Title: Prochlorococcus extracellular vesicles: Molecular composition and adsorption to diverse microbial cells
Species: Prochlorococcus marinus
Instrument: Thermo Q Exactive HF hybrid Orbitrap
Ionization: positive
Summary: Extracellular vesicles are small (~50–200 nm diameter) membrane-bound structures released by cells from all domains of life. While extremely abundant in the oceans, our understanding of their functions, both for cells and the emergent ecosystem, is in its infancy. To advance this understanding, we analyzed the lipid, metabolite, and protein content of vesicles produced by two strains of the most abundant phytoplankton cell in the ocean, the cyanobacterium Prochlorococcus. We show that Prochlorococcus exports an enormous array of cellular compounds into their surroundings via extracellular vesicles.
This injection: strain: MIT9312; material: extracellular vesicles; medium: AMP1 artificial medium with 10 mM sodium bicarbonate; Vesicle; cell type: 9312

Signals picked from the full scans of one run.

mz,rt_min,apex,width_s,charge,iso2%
185.103,17.79,3.6e5,3,-,-
171.124,17.79,3.6e5,3,-,-
139.098,17.79,3.5e5,4,-,-
152.082,17.79,3.4e5,420,-,-
138.103,17.79,3.3e5,5,-,-
167.093,17.79,3.3e5,5,-,-
101.108,17.79,3.3e5,4,-,-
113.108,17.79,3.3e5,4,-,-
181.108,17.79,3.3e5,4,-,-
199.119,17.79,3.2e5,3,-,-
170.129,17.79,2.9e5,6,-,-
84.056,17.79,2.8e5,28,-,-
161.092,17.79,2.8e5,3,-,-
141.077,17.79,2.7e5,4,-,-
198.124,17.79,2.6e5,3,-,-
140.118,17.79,2.5e5,3,-,-
197.103,17.79,2.5e5,4,-,-
174.087,17.79,2.5e5,5,-,-
127.050,17.79,2.5e5,11,-,-
157.097,17.79,2.5e5,4,-,-
127.098,17.79,2.4e5,4,-,-
165.051,17.79,2.4e5,386,-,-
99.092,17.79,2.3e5,4,-,-
86.061,17.79,2.3e5,498,-,-
182.092,17.79,2.3e5,4,-,-
165.113,17.79,2.3e5,5,-,-
159.113,17.79,2.2e5,5,-,-
131.118,17.79,2.2e5,122,-,-
171.088,17.79,2.2e5,4,-,-
115.051,17.79,2.1e5,8,-,-
89.035,17.79,2.0e5,6,-,-
132.077,17.79,2.0e5,4,-,-
193.109,17.79,1.9e5,6,-,-
88.087,17.79,1.9e5,5,-,-
155.081,17.79,1.9e5,4,-,-
153.033,17.79,1.9e5,344,-,-
113.082,17.79,1.9e5,4,-,-
139.087,17.79,1.8e5,420,-,-
169.097,17.79,1.6e5,4,-,-
183.088,17.79,1.6e5,4,-,-
